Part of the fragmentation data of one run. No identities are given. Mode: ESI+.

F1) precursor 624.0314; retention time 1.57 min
# MAJOR [50-100%]
622.028
# MODERATE [10-50%]
413.983, 540.002
# MINOR [0-10%]
269.936, 351.968, 415.971, 475.992, 477.986, 558.016, 622.143

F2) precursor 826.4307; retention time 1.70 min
# MAJOR [50-100%]
110.070, 129.102, 130.064, 136.075, 159.089
# MODERATE [10-50%]
120.081, 153.102, 155.081, 195.114, 330.126

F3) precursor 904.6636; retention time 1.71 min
# MAJOR [50-100%]
110.068, 129.101, 136.077, 159.089
# MODERATE [10-50%]
102.056, 120.079, 132.082, 139.087, 141.102, 187.070

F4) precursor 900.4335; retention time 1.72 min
# MAJOR [50-100%]
110.071, 129.102, 136.074
# MODERATE [10-50%]
120.080, 130.065, 159.091, 226.150, 237.126, 566.316, 812.410

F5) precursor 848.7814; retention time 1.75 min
# MAJOR [50-100%]
129.100, 136.075, 159.090
# MODERATE [10-50%]
110.070, 120.079, 130.061, 187.112, 201.118, 217.136, 306.150

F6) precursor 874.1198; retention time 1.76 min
# MAJOR [50-100%]
129.101, 136.076
# MODERATE [10-50%]
103.055, 110.070, 120.079, 130.062, 159.089, 201.122, 215.142, 242.153

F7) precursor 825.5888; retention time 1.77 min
# MAJOR [50-100%]
120.080, 129.100, 136.076, 159.091
# MODERATE [10-50%]
110.072, 130.064, 132.078, 185.088, 215.128, 257.140

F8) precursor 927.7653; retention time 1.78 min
# MAJOR [50-100%]
120.079, 129.101, 136.074, 159.089
# MODERATE [10-50%]
183.152, 185.090, 186.088, 187.141, 285.133, 727.860

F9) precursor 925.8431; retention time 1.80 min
# MAJOR [50-100%]
120.080
# MODERATE [10-50%]
102.053, 129.101, 136.075, 159.089, 201.120, 258.145, 261.153, 340.170, 395.182

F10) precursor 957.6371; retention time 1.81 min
# MAJOR [50-100%]
120.080, 129.102, 130.062, 136.075, 159.091
# MODERATE [10-50%]
110.070, 187.101, 217.133, 226.157, 432.146

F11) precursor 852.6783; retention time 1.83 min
# MAJOR [50-100%]
129.100, 136.077
# MODERATE [10-50%]
110.070, 120.079, 132.084, 159.091, 167.084, 187.105, 293.112, 341.155

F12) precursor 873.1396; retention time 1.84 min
# MAJOR [50-100%]
120.080, 129.102, 136.075, 159.090, 201.088
# MODERATE [10-50%]
197.130, 199.104, 201.065, 215.130, 286.134

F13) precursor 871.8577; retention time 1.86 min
# MAJOR [50-100%]
120.079, 129.104, 136.074
# MODERATE [10-50%]
110.073, 119.049, 159.088, 187.140, 200.130, 217.081, 230.114

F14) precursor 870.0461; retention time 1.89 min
# MAJOR [50-100%]
120.079, 129.102, 136.075, 159.090, 183.143, 215.139
# MODERATE [10-50%]
138.056, 181.103, 195.117, 228.122

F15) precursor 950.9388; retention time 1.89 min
# MAJOR [50-100%]
110.073, 120.079, 129.100, 136.075, 159.091, 201.121, 204.084
# MODERATE [10-50%]
228.132, 229.111, 410.174

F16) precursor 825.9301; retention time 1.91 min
# MAJOR [50-100%]
120.080, 129.101
# MODERATE [10-50%]
110.071, 136.075, 186.123, 212.100, 215.133, 226.117, 245.076, 526.272

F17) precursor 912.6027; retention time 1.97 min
# MAJOR [50-100%]
120.081, 126.053, 129.103, 136.073
# MODERATE [10-50%]
110.070, 172.067, 229.113, 309.156, 368.211, 618.340

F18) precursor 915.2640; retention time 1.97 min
# MAJOR [50-100%]
120.080, 136.078
# MODERATE [10-50%]
129.102, 159.093, 180.100, 185.090, 199.111, 204.087, 232.105, 266.152

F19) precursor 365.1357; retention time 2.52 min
# MAJOR [50-100%]
365.135
# MODERATE [10-50%]
121.074, 161.042, 215.025, 235.103, 277.201, 285.140, 323.159, 327.225, 363.238

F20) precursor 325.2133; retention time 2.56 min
# MAJOR [50-100%]
325.215
# MODERATE [10-50%]
244.895
# MINOR [0-10%]
120.089, 175.989, 188.154, 248.902, 263.887, 285.197, 303.304, 323.189

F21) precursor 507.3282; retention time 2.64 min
# MAJOR [50-100%]
507.331
# MODERATE [10-50%]
206.145, 328.233, 505.341
# MINOR [0-10%]
155.071, 186.093, 244.086, 270.867, 346.313, 449.416

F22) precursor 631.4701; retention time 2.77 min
# MAJOR [50-100%]
327.229
# MODERATE [10-50%]
328.228, 329.234, 345.248
# MINOR [0-10%]
283.207, 296.232, 325.209, 327.150, 359.226, 629.402

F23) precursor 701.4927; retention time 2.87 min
# MAJOR [50-100%]
327.226, 373.233
# MODERATE [10-50%]
328.230, 374.234
# MINOR [0-10%]
184.075, 351.253, 352.245, 371.163, 371.253, 374.282

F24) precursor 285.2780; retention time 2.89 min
# MAJOR [50-100%]
105.069, 107.085, 111.083, 149.131, 159.110, 161.136, 163.118, 175.146, 209.128, 229.196

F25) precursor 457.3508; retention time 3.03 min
# MAJOR [50-100%]
457.348
# MODERATE [10-50%]
130.089, 158.980, 217.089, 270.072, 313.172, 385.332, 391.356, 408.340, 455.331

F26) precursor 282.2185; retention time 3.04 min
# MAJOR [50-100%]
134.094, 282.219
# MODERATE [10-50%]
135.102, 145.099, 208.954, 210.120, 210.886, 211.128, 233.910, 246.911

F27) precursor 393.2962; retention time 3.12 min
# MAJOR [50-100%]
149.023
# MODERATE [10-50%]
167.037, 170.995, 173.010, 174.987, 184.987, 189.004, 201.048, 331.181, 393.301

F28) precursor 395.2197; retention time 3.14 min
# MAJOR [50-100%]
158.995, 173.010, 174.990, 176.986, 189.005, 198.999, 331.182
# MODERATE [10-50%]
172.988, 184.981, 185.009

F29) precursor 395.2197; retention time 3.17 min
# MAJOR [50-100%]
158.995, 170.993, 173.010, 174.991, 189.006
# MODERATE [10-50%]
116.973, 177.001, 184.986, 185.009, 199.025

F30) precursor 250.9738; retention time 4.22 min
# MAJOR [50-100%]
115.960
# MODERATE [10-50%]
97.993, 131.971, 132.922, 132.973, 133.968, 153.007, 164.950, 185.923, 203.938

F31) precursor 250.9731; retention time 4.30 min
# MAJOR [50-100%]
115.959
# MODERATE [10-50%]
116.963, 133.969, 168.936, 174.894, 188.964, 194.943, 233.888
# MINOR [0-10%]
109.102, 226.969

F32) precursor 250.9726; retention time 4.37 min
# MAJOR [50-100%]
115.960
# MODERATE [10-50%]
96.941, 113.964, 115.982, 133.970, 151.980, 185.921, 205.943, 208.943, 209.950

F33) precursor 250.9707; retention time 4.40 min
# MAJOR [50-100%]
115.959
# MODERATE [10-50%]
99.990, 109.052, 113.964, 116.957, 117.959, 118.965, 133.972, 169.927, 185.927

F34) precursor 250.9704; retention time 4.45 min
# MAJOR [50-100%]
115.959
# MODERATE [10-50%]
100.989, 116.958, 117.966, 133.971, 145.017, 161.052, 167.914, 168.929, 171.902

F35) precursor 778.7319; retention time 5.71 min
# MAJOR [50-100%]
120.079, 130.064, 136.074
# MODERATE [10-50%]
129.104, 159.089, 171.114, 201.118, 237.129, 286.136, 401.207

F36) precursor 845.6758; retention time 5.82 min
# MAJOR [50-100%]
136.075
# MODERATE [10-50%]
110.068, 120.082, 129.103, 159.092, 186.130, 198.141, 209.091, 230.084, 244.091

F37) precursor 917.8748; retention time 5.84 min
# MAJOR [50-100%]
129.101, 136.074
# MODERATE [10-50%]
120.081, 137.080, 143.121, 159.087, 181.099, 217.089, 345.157, 400.145

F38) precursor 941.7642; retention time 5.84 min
# MAJOR [50-100%]
129.100, 136.076
# MODERATE [10-50%]
130.067, 169.092, 187.068, 201.125, 217.086, 240.136, 251.101, 254.153

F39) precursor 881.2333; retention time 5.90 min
# MAJOR [50-100%]
110.070, 120.080, 129.103
# MODERATE [10-50%]
126.054, 136.076, 141.097, 159.087, 201.124, 204.085, 214.117

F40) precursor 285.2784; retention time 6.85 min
# MAJOR [50-100%]
121.101, 139.113, 143.086, 145.096, 147.118, 163.110, 173.132, 201.125, 210.886, 247.230

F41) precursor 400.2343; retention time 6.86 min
# MAJOR [50-100%]
125.003, 147.120, 152.067, 191.017, 231.142, 251.109, 283.137, 307.142, 330.261, 384.347

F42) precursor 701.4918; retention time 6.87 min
# MAJOR [50-100%]
327.226, 373.234
# MODERATE [10-50%]
328.231, 371.251, 374.236
# MINOR [0-10%]
246.965, 338.185, 351.247, 372.172, 375.227

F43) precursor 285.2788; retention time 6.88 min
# MAJOR [50-100%]
107.088, 135.115, 145.101, 159.078, 159.116, 175.114, 201.127, 229.159, 233.901, 235.890

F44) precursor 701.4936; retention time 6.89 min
# MAJOR [50-100%]
327.229, 373.231
# MODERATE [10-50%]
284.805, 328.228, 345.223, 371.154, 371.211, 371.255, 374.237, 378.335

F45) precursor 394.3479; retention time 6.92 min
# MAJOR [50-100%]
394.347
# MODERATE [10-50%]
134.095, 155.016, 170.997, 227.111, 293.199
# MINOR [0-10%]
138.031, 145.009, 153.027, 321.317

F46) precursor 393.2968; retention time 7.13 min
# MAJOR [50-100%]
149.023, 173.010, 174.987
# MODERATE [10-50%]
170.993, 184.986, 185.011, 199.004, 213.043, 313.169, 349.188

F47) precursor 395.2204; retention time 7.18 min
# MAJOR [50-100%]
158.994, 173.009, 174.991, 184.985, 189.006
# MODERATE [10-50%]
145.016, 157.017, 170.996, 313.166, 331.181

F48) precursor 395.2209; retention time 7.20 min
# MAJOR [50-100%]
158.994, 170.994, 173.010, 174.990, 181.050, 184.984, 189.007, 313.168
# MODERATE [10-50%]
116.972, 176.986

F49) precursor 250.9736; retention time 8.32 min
# MAJOR [50-100%]
115.959
# MODERATE [10-50%]
97.990, 113.964, 116.961, 133.969, 185.924
# MINOR [0-10%]
134.973, 157.011, 178.916, 179.913

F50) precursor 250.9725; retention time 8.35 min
# MAJOR [50-100%]
115.959, 133.969
# MODERATE [10-50%]
113.965, 116.959, 142.919, 150.933, 167.934, 177.913, 185.967, 229.907

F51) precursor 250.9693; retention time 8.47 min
# MAJOR [50-100%]
115.959
# MODERATE [10-50%]
97.991, 113.964, 133.970, 149.910, 160.986, 167.917, 167.943, 168.925, 229.995

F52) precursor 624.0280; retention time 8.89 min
# MAJOR [50-100%]
622.028
# MODERATE [10-50%]
540.005
# MINOR [0-10%]
331.954, 393.970, 415.976, 455.983, 475.999, 477.985, 558.013, 624.036

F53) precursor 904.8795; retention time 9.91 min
# MAJOR [50-100%]
120.082
# MODERATE [10-50%]
110.070, 129.101, 136.075, 138.055, 168.060, 185.092, 247.109, 269.116, 538.281

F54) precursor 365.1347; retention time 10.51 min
# MAJOR [50-100%]
365.137
# MODERATE [10-50%]
131.002, 163.074, 168.007, 191.990, 213.080, 217.095, 276.149, 284.097, 331.250

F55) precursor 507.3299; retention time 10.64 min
# MAJOR [50-100%]
507.332
# MODERATE [10-50%]
117.959, 147.110, 187.070, 200.094, 233.137, 306.995, 336.145, 346.226, 505.392

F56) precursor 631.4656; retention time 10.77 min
# MAJOR [50-100%]
327.227, 328.231
# MODERATE [10-50%]
92.061, 141.104, 146.104, 276.321, 327.085, 328.027, 329.246, 622.027

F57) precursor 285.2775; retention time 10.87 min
# MAJOR [50-100%]
145.107, 147.117, 157.099, 173.096, 177.162, 185.129, 201.122, 213.132, 227.140, 267.211

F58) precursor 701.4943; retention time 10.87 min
# MAJOR [50-100%]
327.225, 373.233
# MODERATE [10-50%]
328.227, 371.170, 371.248, 374.234, 375.241
# MINOR [0-10%]
351.255, 372.160, 390.182

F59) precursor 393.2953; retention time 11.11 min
# MAJOR [50-100%]
149.023
# MODERATE [10-50%]
150.021, 156.977, 158.994, 170.993, 173.009, 174.988, 189.005, 199.000, 331.180

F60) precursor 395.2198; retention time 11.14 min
# MAJOR [50-100%]
116.971, 158.993, 170.992, 173.010, 174.989, 184.985, 185.009, 186.979, 189.003, 198.998

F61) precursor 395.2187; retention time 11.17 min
# MAJOR [50-100%]
158.993, 170.994, 173.010, 174.989, 185.009, 189.004, 313.166
# MODERATE [10-50%]
156.978, 176.987, 184.985

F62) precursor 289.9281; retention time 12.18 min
# MAJOR [50-100%]
115.959
# MODERATE [10-50%]
113.961, 115.978, 127.890, 133.966, 136.974, 140.979, 157.898, 176.976, 181.002

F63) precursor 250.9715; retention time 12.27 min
# MAJOR [50-100%]
115.959
# MODERATE [10-50%]
111.897, 113.961, 133.968, 141.019, 177.906, 185.931, 208.948, 209.961, 226.926

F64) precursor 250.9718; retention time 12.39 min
# MAJOR [50-100%]
115.959
# MODERATE [10-50%]
113.962, 116.957, 133.969, 134.971, 167.914, 185.932
# MINOR [0-10%]
117.959, 188.904, 204.938

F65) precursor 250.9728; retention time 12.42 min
# MAJOR [50-100%]
115.960
# MODERATE [10-50%]
113.962, 133.967, 181.889, 201.932, 206.915, 206.973
# MINOR [0-10%]
167.927, 168.912, 209.976

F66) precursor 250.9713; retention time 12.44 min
# MAJOR [50-100%]
115.959
# MODERATE [10-50%]
113.962, 117.958, 133.971, 174.975
# MINOR [0-10%]
149.913, 152.937, 205.122, 211.981, 229.949

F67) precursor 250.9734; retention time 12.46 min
# MAJOR [50-100%]
115.959
# MODERATE [10-50%]
92.967, 111.037, 113.967, 133.969, 136.931, 178.915, 179.935, 185.920, 228.289

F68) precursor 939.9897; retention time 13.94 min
# MAJOR [50-100%]
120.079, 129.097, 136.077
# MODERATE [10-50%]
173.130, 215.149, 226.116, 228.137, 228.172, 369.149, 430.216

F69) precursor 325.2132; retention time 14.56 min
# MAJOR [50-100%]
325.213
# MODERATE [10-50%]
159.114, 201.046, 210.875, 224.113, 243.873, 267.193
# MINOR [0-10%]
100.963, 141.095, 304.743

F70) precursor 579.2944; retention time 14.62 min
# MAJOR [50-100%]
301.140
# MODERATE [10-50%]
158.968, 184.883, 242.849, 277.198, 294.790, 302.142, 327.231, 380.150, 562.136

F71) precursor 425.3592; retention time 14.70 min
# MAJOR [50-100%]
425.359
# MODERATE [10-50%]
158.990, 160.988, 170.994, 173.012, 189.010, 191.004, 311.151, 343.211, 423.262

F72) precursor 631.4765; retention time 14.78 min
# MAJOR [50-100%]
327.229
# MODERATE [10-50%]
162.996, 187.016, 269.025, 325.227, 328.225, 329.246, 351.235, 365.132, 395.241

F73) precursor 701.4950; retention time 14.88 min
# MAJOR [50-100%]
327.226, 373.231
# MODERATE [10-50%]
328.232, 371.256, 374.237
# MINOR [0-10%]
90.979, 329.247, 355.226, 371.181, 403.284

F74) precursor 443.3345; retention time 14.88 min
# MAJOR [50-100%]
443.330
# MODERATE [10-50%]
140.069, 174.133, 223.040, 269.104, 276.094, 328.233, 341.195, 351.281, 441.388

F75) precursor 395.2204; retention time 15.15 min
# MAJOR [50-100%]
170.995, 174.989
# MODERATE [10-50%]
158.994, 173.011, 184.985, 185.009, 186.988, 189.005, 199.001, 313.166

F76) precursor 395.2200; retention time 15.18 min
# MAJOR [50-100%]
142.998, 158.993, 170.994, 173.011, 174.989, 176.985, 184.986, 189.005
# MODERATE [10-50%]
185.008, 313.163

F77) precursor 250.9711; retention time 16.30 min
# MAJOR [50-100%]
115.959, 133.969
# MODERATE [10-50%]
113.962, 152.943, 167.086, 170.960, 177.913, 185.923, 188.961, 198.901

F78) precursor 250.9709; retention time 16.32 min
# MAJOR [50-100%]
115.959, 133.968
# MODERATE [10-50%]
62.020, 109.921, 113.963, 117.957, 129.962, 167.919, 226.924, 226.954

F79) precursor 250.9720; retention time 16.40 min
# MAJOR [50-100%]
115.960
# MODERATE [10-50%]
97.992, 113.961, 127.892, 133.967, 137.967, 151.984, 167.912, 201.884, 224.937

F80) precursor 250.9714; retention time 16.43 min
# MAJOR [50-100%]
115.959, 133.970
# MODERATE [10-50%]
97.990, 102.930, 113.963, 116.960, 131.977, 160.911, 210.910, 214.921

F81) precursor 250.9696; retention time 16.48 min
# MAJOR [50-100%]
115.959, 133.971
# MODERATE [10-50%]
97.991, 116.968, 117.995, 148.943, 177.913, 185.937, 188.017, 188.968

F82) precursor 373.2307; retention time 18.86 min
# MAJOR [50-100%]
327.227
# MODERATE [10-50%]
142.983, 169.076, 182.995, 270.167, 286.072, 314.173, 327.285, 328.231, 371.166

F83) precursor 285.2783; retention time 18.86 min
# MAJOR [50-100%]
105.069, 141.071, 147.112, 159.117, 171.118, 173.097, 185.135, 186.106, 187.107, 192.147

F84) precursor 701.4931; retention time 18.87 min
# MAJOR [50-100%]
327.226, 373.231
# MODERATE [10-50%]
328.228, 371.166, 374.232
# MINOR [0-10%]
330.240, 351.255, 371.250, 372.259, 375.236

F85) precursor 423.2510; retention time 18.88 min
# MAJOR [50-100%]
158.994, 170.994, 173.012, 174.990, 176.990, 184.987
# MODERATE [10-50%]
145.013, 157.012, 189.004, 359.211

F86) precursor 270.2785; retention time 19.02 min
# MAJOR [50-100%]
270.277
# MODERATE [10-50%]
95.091, 100.074, 123.151, 172.087, 213.136, 225.155, 230.146, 230.179, 258.196

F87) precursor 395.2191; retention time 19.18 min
# MAJOR [50-100%]
173.011, 174.988, 189.005
# MODERATE [10-50%]
143.000, 157.018, 158.993, 160.990, 181.050, 191.000, 313.166

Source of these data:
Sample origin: Homo sapiens
Mass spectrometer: maXis
Study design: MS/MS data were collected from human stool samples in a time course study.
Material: stool
Method: maXis instrument, MS/MS
Project: Human Stool Study from Human Stool
